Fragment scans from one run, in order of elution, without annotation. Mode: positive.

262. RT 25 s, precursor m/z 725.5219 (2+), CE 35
124.0805:11 131.0703:12 133.0860:100 173.4614:80 177.1124:38 190.7950:9 209.6957:9 220.2848:10 250.9049:9 312.8024:10 358.5813:10 528.2170:10 532.6732:12 566.9565:9 629.9662:10 684.3544:11 725.5281:15 922.5010:10

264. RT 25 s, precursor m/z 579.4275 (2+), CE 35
133.0860:100 134.0891:12 173.4568:96 173.4661:21 177.1123:60 179.9730:13 221.1389:22 241.3821:14 249.1156:12 260.0731:15 313.3121:12 325.1502:15 461.2592:14 471.8014:15 639.0612:14 701.9393:14 877.6652:14 1015.2181:15

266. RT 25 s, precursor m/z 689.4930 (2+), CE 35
133.0860:100 134.0898:19 147.3410:14 147.3519:20 147.3613:28 147.3711:20 147.3801:14 173.4557:47 173.4653:30 177.1124:57 199.1254:19 221.1389:29 305.8471:12 313.3116:16 617.4312:11 879.8743:14 1124.6836:13 1142.8224:16

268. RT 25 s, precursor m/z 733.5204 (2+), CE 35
129.2409:8 129.8751:10 131.0703:8 133.0861:100 134.2338:11 134.8908:9 147.1397:10 171.3015:10 173.4549:79 173.4646:73 177.1125:44 184.7978:11 278.2401:12 431.1224:12

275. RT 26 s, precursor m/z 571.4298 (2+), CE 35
133.0861:83 134.0895:15 164.9207:26 173.4598:100 177.1125:36 178.1156:13 221.1388:21 221.6396:12 232.9085:45 283.1761:16 300.8965:30 368.8238:23 368.8836:14 373.2334:13 436.8734:13 458.5611:10 463.4387:9 555.4360:18

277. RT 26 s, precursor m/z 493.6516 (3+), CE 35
133.0861:51 134.0629:6 146.8856:7 151.1091:7 170.8454:8 173.4604:100 177.1124:35 199.0325:9 199.1253:12 221.1378:10 221.6403:8 283.1770:8 411.7560:9 528.3151:9 1069.3696:11 1202.5942:9

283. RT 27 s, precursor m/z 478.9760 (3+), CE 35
133.0859:35 165.2619:7 165.4689:8 173.4525:16 173.4619:100 177.1125:14 199.1260:8 204.2176:8 216.4055:7 221.1387:14 243.1522:8 282.1413:7 337.6589:9 365.5264:8 381.2164:9 712.2451:10 786.0737:8 1257.3628:10

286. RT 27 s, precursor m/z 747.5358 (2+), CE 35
131.0705:8 133.0861:100 173.4548:26 173.4646:27 177.1124:59 199.1257:7 221.1387:26 243.1516:10 283.1758:12 309.1919:8 341.3424:14 353.2178:9 385.3693:16 730.5377:9 739.5218:7 747.5417:19 1124.8213:8 1168.8463:8

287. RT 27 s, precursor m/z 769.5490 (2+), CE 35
133.0860:100 173.4603:62 177.1124:37 199.1257:12 221.1387:19 243.1519:12 309.1908:11 341.3428:16 353.2188:12 385.3694:10 769.5477:25 916.5714:9 1048.6385:7 1092.6674:8 1136.6987:7 1168.8551:6 1213.8835:7 1300.9280:7

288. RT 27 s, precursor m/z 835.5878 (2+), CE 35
173.4579:100 173.4670:17 177.1124:39 221.1383:26 221.6406:12 231.0462:10 265.1648:10 342.3460:11 368.4488:9 385.3685:11 490.1447:10 701.9348:13 827.5695:14 1213.8853:12 1302.2421:10 1389.9788:14 1434.0161:14 1583.5264:11

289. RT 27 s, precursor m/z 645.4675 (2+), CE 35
117.0910:16 131.0703:6 133.0860:100 173.4609:49 177.1123:49 199.1256:8 221.1388:20 221.6403:9 283.1759:7 306.8525:15 313.3106:9 353.2174:6 357.3382:9 374.8394:9 916.5730:7 1053.7760:9 1097.8033:8 1141.8198:6

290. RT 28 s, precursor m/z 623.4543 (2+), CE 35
117.0910:15 133.0861:100 134.0894:15 147.3527:14 147.3629:11 173.4558:21 173.4649:9 177.1125:47 178.1158:8 199.1259:9 221.1387:25 221.6403:9 313.3102:12 358.3427:10 615.9429:9 784.4911:9 921.6938:11 965.7174:10

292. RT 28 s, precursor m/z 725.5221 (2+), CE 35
131.0702:6 133.0860:100 173.4601:34 175.0967:7 177.1123:43 199.1257:10 221.1387:28 341.3425:14 353.2182:10 385.3700:11 717.5104:8 725.5223:11 916.5662:9 960.5960:9 1081.8043:7 1125.8347:7 1169.8510:10 1212.8751:6

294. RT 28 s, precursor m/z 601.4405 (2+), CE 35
117.0912:9 133.0861:94 137.6519:8 142.1258:9 157.5968:9 173.4526:21 173.4619:100 177.1124:44 178.1157:10 199.6270:10 221.1386:28 226.4943:8 258.7581:11 357.3373:15 647.1199:13 666.8824:11 899.6265:11 950.4078:10

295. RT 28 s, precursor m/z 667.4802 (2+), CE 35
133.0860:100 134.0894:21 139.3025:11 173.4556:72 173.4650:39 177.1124:54 220.9556:16 221.1388:14 265.1653:13 275.2043:13 313.3108:14 355.0320:11 464.4843:14 529.3134:12 555.3397:11 669.4208:13 1010.7504:13 1142.8346:20

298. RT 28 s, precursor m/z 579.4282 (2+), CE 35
117.0911:15 133.0861:100 173.4609:48 177.1124:56 199.1255:12 221.1388:22 243.1520:10 265.1649:10 283.1754:10 313.3110:10 353.2173:8 357.3374:10 571.4148:7 591.3594:8 679.4166:7 723.4414:10 784.4943:8 828.5150:8

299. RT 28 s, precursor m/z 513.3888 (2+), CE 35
117.0911:10 133.0861:100 134.0894:7 155.0996:7 173.4616:38 177.1124:48 221.1385:23 318.7930:9 327.2019:21 328.2055:19 384.2365:15 408.7885:14 426.7985:17 496.3951:12 503.3082:7 547.3351:14 591.3596:10 679.4123:9

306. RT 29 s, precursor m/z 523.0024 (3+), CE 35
133.0859:100 135.7278:12 138.7540:12 138.8905:11 150.2294:11 166.1675:11 173.4549:86 173.4647:81 177.1123:72 178.7983:12 187.3330:12 192.1661:11 199.1257:16 221.1385:49 239.1500:14 294.7215:13 467.4979:15 537.3391:15

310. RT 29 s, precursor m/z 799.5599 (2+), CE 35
133.0860:100 173.4561:64 173.4657:28 175.0967:9 177.1124:42 199.1252:8 221.1390:18 243.1526:10 265.1645:8 283.1746:11 309.1927:8 313.3110:24 357.3375:14 680.3849:8 799.5610:26 1053.7758:9 1140.8335:11 1269.7792:10

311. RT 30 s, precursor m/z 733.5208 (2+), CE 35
131.0703:8 133.0860:100 173.4608:76 175.0967:8 177.1123:46 178.1162:9 199.1252:12 221.1389:18 251.6655:8 313.3103:8 314.3136:8 357.3363:7 634.7590:8 725.5031:7 726.0101:8 1185.8489:12 1189.1650:7 1231.1970:9

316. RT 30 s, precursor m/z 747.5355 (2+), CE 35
133.0860:100 134.0895:22 173.4606:79 175.0960:9 177.1123:41 199.1256:14 221.1388:21 283.1766:10 341.3423:10 740.0208:11 749.0378:23 749.5379:28 873.5480:10 1133.5212:9 1138.7064:11 1180.1049:9 1215.8895:10 1365.1355:9

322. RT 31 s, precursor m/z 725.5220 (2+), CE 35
133.0860:100 134.0895:14 173.4575:62 177.1123:60 178.1164:10 221.1387:16 221.6403:10 222.1412:9 309.1910:10 342.3470:10 385.3703:9 727.0259:18 873.5447:9 962.6052:11 1005.6343:11 1006.6346:9 1170.8574:11 1258.9069:10

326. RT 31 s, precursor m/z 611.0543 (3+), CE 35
147.3326:14 147.3410:17 147.3509:31 147.3611:46 147.3712:21 147.3818:17 173.4582:100 177.1124:41 199.1257:36 209.4540:15 221.1388:33 231.1036:16 331.9585:14 399.7447:14 737.4700:16 985.5291:17 1161.5050:16 1782.2041:19

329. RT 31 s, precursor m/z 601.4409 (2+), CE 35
117.0913:12 131.0705:8 133.0860:100 134.0891:14 173.4519:11 173.4611:60 177.1125:43 178.1155:10 199.1257:10 199.6274:11 221.1388:19 313.3112:13 593.4319:10 593.9263:8 768.4673:9 921.6941:12 965.7205:12 1010.7407:9

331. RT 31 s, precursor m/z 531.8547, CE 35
74.0749:65 74.0962:68 108.9896:60 133.0861:100 207.8202:58 265.8378:66 368.8041:64 388.3670:64 403.2343:60 515.3597:74

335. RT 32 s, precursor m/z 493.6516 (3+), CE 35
130.2752:8 133.0861:70 134.8973:8 135.4025:8 155.0993:14 173.4599:100 177.1124:38 199.6272:12 221.1389:20 288.7082:11 343.5376:13 367.0255:12 1240.3582:13 1319.9631:12

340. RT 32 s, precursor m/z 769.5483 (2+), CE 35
131.0703:8 133.0861:100 173.4546:18 173.4643:18 177.1124:48 199.1253:8 221.1387:30 243.1512:9 283.1759:9 309.1918:10 341.3426:15 385.3691:12 397.2435:12 761.5381:11 769.5480:18 960.5928:7 1080.7908:7 1092.6735:8

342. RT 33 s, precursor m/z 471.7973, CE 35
108.1049:85 133.0862:90 136.8830:91 146.0580:83 150.9377:88 164.9212:100 173.9829:99 210.0385:91 418.0858:87 446.8095:85

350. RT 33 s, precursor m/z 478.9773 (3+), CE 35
133.0861:78 141.9336:12 147.3328:15 147.3420:17 147.3523:30 147.3619:38 147.3716:23 147.3813:12 173.4609:100 177.1122:44 221.1394:23 227.6273:14 317.1089:13 468.9123:14 714.4549:16 830.3270:16 942.1057:16 956.5412:15

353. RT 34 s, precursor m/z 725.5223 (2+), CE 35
131.0704:10 133.0860:100 134.0894:10 173.4581:76 177.1123:59 221.1386:22 251.6653:10 283.1755:8 297.3154:9 341.3436:8 353.2188:12 385.3701:8 717.5071:9 718.0101:17 784.4863:11 917.5739:9 1125.8336:10 1126.8312:10

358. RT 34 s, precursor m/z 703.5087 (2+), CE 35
133.0860:65 173.4610:100 177.1123:25 199.1250:13 207.6382:8 221.1392:18 229.6517:9 283.1752:9 308.7123:9 313.0956:7 357.7169:9 397.2459:7 695.4973:11 736.9536:7 849.9551:9 980.7921:7 1004.6243:10 1168.8453:11

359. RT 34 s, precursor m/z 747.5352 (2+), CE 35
133.0860:72 134.0894:9 165.4410:10 171.2092:8 173.4561:100 173.4659:40 176.6461:9 177.1125:28 222.1087:11 247.4610:12 252.2845:11 453.6026:12 521.2018:12

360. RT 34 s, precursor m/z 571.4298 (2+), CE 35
133.0861:82 173.4586:100 177.1124:46 199.1259:21 221.1387:23 265.1657:12 371.2284:14 372.2333:12 428.2621:16 428.7643:12 436.7780:11 503.3082:10 554.4359:20 635.3898:14 680.4218:12 687.0007:9 723.4338:14 948.7204:11

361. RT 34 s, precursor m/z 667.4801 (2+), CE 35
133.0860:79 173.4563:100 173.4656:34 177.1123:39 187.9556:10 221.1392:19 224.4138:11 233.8327:14 242.0758:11 256.4218:11 258.1113:10 275.5549:12 462.3153:13 498.2238:13 511.7780:13 626.1971:13 654.6990:13 1140.8101:16

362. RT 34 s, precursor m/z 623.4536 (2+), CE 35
117.0912:22 133.0861:100 173.4541:50 173.4637:90 177.1124:52 199.1254:29 221.1386:48 229.6527:17 353.2188:20 393.7350:15 585.5331:15 601.6863:14 603.5054:14 612.5096:18 736.8912:15 784.4844:16 949.8118:18 1034.8270:18

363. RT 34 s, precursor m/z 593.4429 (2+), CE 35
133.0861:100 147.3470:22 147.3577:55 147.3671:17 147.3763:20 173.4534:15 173.4624:86 177.1127:38 221.1391:24 221.6409:22 265.1658:16 461.2815:17 522.7959:17 566.3191:16 694.6183:15 796.0916:16 865.3494:14 905.7025:20

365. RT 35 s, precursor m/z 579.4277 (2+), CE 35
117.0910:14 133.0860:100 173.4594:75 177.1122:46 199.1252:11 199.6265:9 221.1386:25 239.1496:8 243.1515:16 249.8397:8 313.3102:13 468.2340:10 635.3846:13 652.4125:11 723.4341:10 812.4926:9 964.7112:15 997.0381:9

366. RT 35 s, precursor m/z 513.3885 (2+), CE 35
117.0912:10 133.0861:100 173.4568:44 177.1124:47 221.1385:18 283.1763:12 308.8075:9 318.7932:18 327.2023:27 328.2049:20 363.7902:9 384.2372:17 384.7387:9 408.7884:10 426.7982:11 496.3947:12 547.3337:14 591.3595:10

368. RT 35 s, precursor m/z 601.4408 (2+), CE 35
117.0910:16 131.0704:6 133.0861:100 134.0897:9 147.3532:15 147.3631:10 173.4586:37 177.1124:39 199.1258:11 221.1386:27 221.6401:8 265.1642:7 283.1747:7 313.3105:11 593.4299:9 653.4183:8 785.4979:7 965.7208:10

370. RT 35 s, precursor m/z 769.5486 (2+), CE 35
133.0860:100 173.4598:60 175.0970:8 177.1125:53 199.1255:14 221.1388:24 265.1656:11 341.3420:10 353.2177:8 385.3692:9 397.2441:10 761.0302:8 769.5500:15 1004.6195:10 1092.6749:9 1168.8616:7 1212.8777:10 1344.9500:8

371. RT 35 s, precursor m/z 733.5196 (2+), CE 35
131.0704:13 133.0860:100 134.0892:11 173.4563:55 173.4662:18 177.1124:51 199.1255:9 221.1385:29 243.1512:8 309.1913:11 313.3109:15 357.3373:9 358.3403:12 673.8365:7 717.5258:10 725.5095:17 1053.7666:7 1318.9314:8

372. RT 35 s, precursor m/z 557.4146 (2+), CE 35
117.0911:13 133.0860:100 134.0893:13 173.4542:21 173.4636:40 177.1124:49 178.1157:9 199.1255:9 221.1388:21 221.6407:9 243.1519:12 283.1754:12 313.3107:10 327.2023:8 372.2333:11 697.4398:11 724.4425:9 760.8355:7

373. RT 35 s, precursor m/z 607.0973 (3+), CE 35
173.4605:100 177.1124:74 199.1254:21 221.1387:56 243.1507:12 251.6646:14 283.1744:14 309.1918:15 325.0903:11 341.3432:14 343.6322:13 353.2183:19 441.8922:12 706.3561:12 820.2616:13 1036.7538:12 1168.8522:55 1169.8501:20

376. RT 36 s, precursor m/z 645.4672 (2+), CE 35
117.0910:8 133.0860:73 173.4586:100 177.1123:43 199.1262:9 221.1389:24 275.2891:8 283.1759:10 308.9360:8 313.3102:11 636.9541:14 637.4596:11 784.4865:9 962.5815:8 1008.7383:13 1009.7362:9 1052.7682:9 1213.3973:8

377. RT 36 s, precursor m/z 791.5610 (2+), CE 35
133.0859:78 153.6432:9 154.9001:10 155.0991:9 160.2615:13 173.4540:52 173.4636:100 177.1123:55 199.1253:24 210.6490:10 221.1393:19 235.5415:11 311.0707:12 341.3429:22 698.8719:12 774.5690:13 1081.1576:14 1536.2039:14

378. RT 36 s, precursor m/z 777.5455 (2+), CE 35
133.0860:76 134.0894:7 140.0822:5 173.4599:100 177.1125:33 199.6268:7 221.1387:17 229.6519:8 265.1654:9 306.8521:7 313.3110:11 369.4925:8 524.0310:6 739.2330:8 770.0330:9 935.4225:7 1317.9249:8 1515.3728:9

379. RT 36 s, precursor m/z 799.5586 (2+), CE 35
133.0861:87 173.4534:36 173.4630:100 177.1124:21 186.7976:9 199.1250:11 211.2331:9 221.1388:23 243.9401:10 357.3372:15 367.2605:13 387.5369:12 436.0743:11 441.2699:10 455.5491:10 560.6314:10 799.5583:25

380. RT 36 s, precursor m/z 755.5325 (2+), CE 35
133.0860:100 134.0893:16 147.3346:12 147.3445:12 147.3541:31 147.3648:24 173.4555:50 173.4649:28 177.1124:40 199.1252:14 221.1383:21 313.3105:15 747.5204:19 748.0215:30 899.5494:16 1048.6445:13 1141.8210:15 1317.9240:13

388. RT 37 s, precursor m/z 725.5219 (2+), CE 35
132.8062:6 133.0860:100 173.4609:66 175.0961:7 177.1123:39 178.1157:7 199.1259:14 221.1388:23 233.3571:7 266.7358:7 304.5615:7 315.1027:7 341.3426:17 384.5609:7 385.3696:10 725.5231:14 798.2694:8 916.5714:10

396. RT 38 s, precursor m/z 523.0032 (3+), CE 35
133.0860:51 160.3763:6 168.2021:7 171.2681:5 173.4603:100 177.1125:40 199.1251:11 221.1390:19 236.5252:7 250.4081:9 265.1657:11 372.4089:8 443.7903:8 530.7300:8 533.7463:9 685.4839:8 1049.8324:8 1133.1522:8

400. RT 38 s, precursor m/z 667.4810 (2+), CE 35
133.0860:100 173.4618:39 177.1124:44 199.1257:14 221.1387:29 229.6522:8 243.1518:8 283.1760:11 309.1909:8 313.3106:10 353.2177:9 357.3374:14 667.4805:10 723.4408:8 916.5673:10 1052.7665:8 1096.7930:8 1141.8185:7

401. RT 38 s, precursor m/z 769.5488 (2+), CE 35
131.0705:8 133.0860:100 173.4590:51 175.0966:7 177.1124:45 199.1254:10 221.1387:25 309.1915:10 341.3429:14 353.2188:7 385.3692:10 761.0328:7 761.5357:10 769.5472:24 960.5991:8 1004.6172:7 1213.8726:8 1300.9344:7

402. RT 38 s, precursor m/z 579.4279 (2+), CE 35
117.0910:11 133.0861:100 173.4540:14 173.4635:28 177.1124:54 199.1260:10 221.1387:29 313.3108:17 450.2768:12 591.3589:8 635.3863:10 679.4114:13 696.4402:11 723.4399:9 740.4665:12 920.6882:12 921.6940:9 964.7125:10

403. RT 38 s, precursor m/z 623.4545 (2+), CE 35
117.0911:14 131.0707:8 133.0861:100 134.0896:9 173.4611:45 177.1124:43 178.1161:10 199.1260:9 221.1386:27 265.1650:11 283.1758:12 313.3111:11 314.3142:8 353.2186:8 357.3388:8 503.3173:11 615.4427:8 785.4937:13

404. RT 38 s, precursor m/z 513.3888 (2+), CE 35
117.0912:10 133.0860:100 134.0895:13 147.3634:15 173.4548:14 173.4639:20 177.1123:53 199.1256:12 221.1387:30 327.2019:32 328.2055:22 384.2373:21 408.7894:13 426.7986:11 496.3953:11 547.3346:10 591.3592:10 635.3862:10

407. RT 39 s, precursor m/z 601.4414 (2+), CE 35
117.0909:10 133.0860:100 134.0894:13 173.4543:24 173.4630:43 173.4700:8 177.1124:47 199.1258:11 199.6268:7 221.1388:21 221.6400:7 313.3106:13 357.3366:9 481.3049:7 921.7004:7 965.7206:11 1009.7472:9 1054.7761:7

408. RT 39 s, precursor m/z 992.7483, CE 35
133.0861:100 229.2309:29 242.9919:30 273.7517:32 303.9349:30 305.7610:29 477.4373:31 593.0721:37 765.8697:36 960.2866:39 976.7276:47

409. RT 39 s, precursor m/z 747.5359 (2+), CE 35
133.0861:71 134.0894:10 173.4530:22 173.4625:100 177.1123:39 199.6279:9 221.1389:20 387.3277:9 487.1994:9 611.5034:9 731.5427:11 749.0405:22 749.5378:23 911.3155:10 918.0352:8 1214.8845:11 1257.8862:10 1258.9095:10

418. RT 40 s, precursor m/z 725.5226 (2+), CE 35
133.0861:100 173.4541:18 173.4638:27 177.1123:45 199.1256:16 221.1387:29 265.1652:11 309.1911:10 341.3427:9 353.2174:12 385.3684:11 717.5103:10 725.5200:21 916.5677:9 960.5955:9 1080.7935:10 1168.8521:10 1257.9117:10

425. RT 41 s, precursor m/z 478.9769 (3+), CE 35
131.3609:7 133.0860:43 142.4979:7 150.6592:8 155.3415:10 164.9206:12 173.4585:100 177.1124:25 199.1257:12 221.1395:14 232.5251:11 276.0527:10 376.2889:10 394.3487:11 731.2825:11 877.6936:10

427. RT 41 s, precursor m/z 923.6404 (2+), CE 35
173.4599:100 177.1124:13 231.8127:4 415.2385:5 510.7707:5 516.7739:5 552.7842:5 576.3370:5 715.0092:5 1407.4518:5 1519.8807:5 1582.2943:5

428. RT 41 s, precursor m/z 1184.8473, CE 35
118.0561:44 133.0862:100 144.0382:51 149.8466:53 192.8939:62 248.1308:59 692.7746:62 1146.2642:77

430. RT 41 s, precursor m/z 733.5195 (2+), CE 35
131.0704:13 133.0860:100 134.0894:18 173.4545:46 173.4640:64 177.1125:39 204.3671:13 221.1382:25 243.1517:13 419.9543:13 453.1465:13 561.7805:13 608.9921:13 692.2813:14 735.0263:13 796.2458:14 991.5363:14 1035.3865:14

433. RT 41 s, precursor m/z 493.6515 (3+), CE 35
127.5223:5 131.7857:6 133.0860:43 140.0893:6 147.1277:6 166.5248:6 173.4592:100 177.1124:16 194.6921:7 195.3585:7 199.1258:8 201.8625:6 203.0574:8 221.1390:10 397.8331:8 474.0889:8 743.5262:8 967.1595:9

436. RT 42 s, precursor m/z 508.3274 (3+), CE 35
133.0861:100 173.4539:38 173.4632:89 177.1124:62 177.1667:13 180.0914:14 197.5692:16 210.7439:13 212.6035:15 221.1385:42 236.3692:14 239.1493:27 327.9143:15 458.2655:15 491.4319:57 613.3445:17 736.5678:17 764.9176:15

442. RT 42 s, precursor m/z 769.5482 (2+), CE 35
133.0860:100 173.4525:18 173.4618:65 177.1124:37 221.1386:23 257.2451:8 265.1649:9 300.1509:7 337.2725:8 341.3426:12 385.3693:11 397.2416:9 545.5851:9 769.5447:19 863.8373:10 1137.7294:10 1140.9750:9 1150.2113:9

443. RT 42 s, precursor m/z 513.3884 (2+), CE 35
133.0861:100 173.4565:29 177.1124:42 199.1254:9 221.1388:24 283.1754:8 308.8082:10 318.7924:21 327.2017:16 328.2052:16 336.8031:14 363.7914:13 384.2371:16 408.7896:14 426.7996:9 496.3948:13 547.3356:8 635.3853:11

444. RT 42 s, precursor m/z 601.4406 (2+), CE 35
117.0910:12 133.0861:100 134.0894:10 173.4542:19 173.4637:33 177.1124:43 178.1158:9 199.1258:13 199.6275:6 221.1388:24 221.6407:8 222.1426:7 283.1758:7 309.1912:8 313.3104:8 741.4723:7 812.4955:6 1009.7523:10

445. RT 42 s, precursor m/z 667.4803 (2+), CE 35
119.8190:10 125.0954:9 132.6750:9 133.0860:100 134.0895:17 142.9346:9 173.4555:76 173.4650:49 177.1124:51 178.1155:15 195.1227:11 198.6511:11 203.4028:15 221.1383:14 222.1413:13 276.3028:13 357.3399:15 1028.7539:15

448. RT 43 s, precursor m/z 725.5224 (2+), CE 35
131.0702:6 133.0860:100 173.4579:42 177.1124:40 199.1257:12 221.1388:30 265.1647:9 309.1906:6 341.3426:14 353.2185:10 385.3697:9 397.2405:5 717.0074:9 725.5220:23 960.5953:8 1005.6229:6 1124.8281:7 1168.8496:10

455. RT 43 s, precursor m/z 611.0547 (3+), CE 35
172.0471:9 173.4620:100 177.1126:13 221.1389:11 222.1399:10 386.5897:12 399.7825:11 452.4378:13

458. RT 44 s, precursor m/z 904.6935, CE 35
105.9828:55 127.8897:58 133.0862:77 206.8554:77 266.8240:100 555.8593:94

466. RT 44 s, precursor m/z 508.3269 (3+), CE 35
129.9467:7 133.0861:56 134.8668:8 164.9206:10 173.4594:100 177.1123:33 221.1387:20 239.1496:10 255.6656:12 276.6297:10 354.3998:11 406.7510:10 463.3985:13 491.4324:42 938.3918:12 1175.1250:14 1305.1376:12

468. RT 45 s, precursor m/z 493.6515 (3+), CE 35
133.0861:64 140.9475:7 147.9779:8 152.5685:8 173.4538:48 173.4634:100 177.1124:45 220.9333:11 221.1386:9 281.8680:11 351.5111:12

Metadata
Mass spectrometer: Obitrap ID-X Tribrid
Study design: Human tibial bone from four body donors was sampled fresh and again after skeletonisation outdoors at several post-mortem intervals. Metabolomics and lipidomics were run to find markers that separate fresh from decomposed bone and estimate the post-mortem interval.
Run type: pooled QC
Method: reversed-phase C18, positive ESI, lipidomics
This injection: material: Bone
Title: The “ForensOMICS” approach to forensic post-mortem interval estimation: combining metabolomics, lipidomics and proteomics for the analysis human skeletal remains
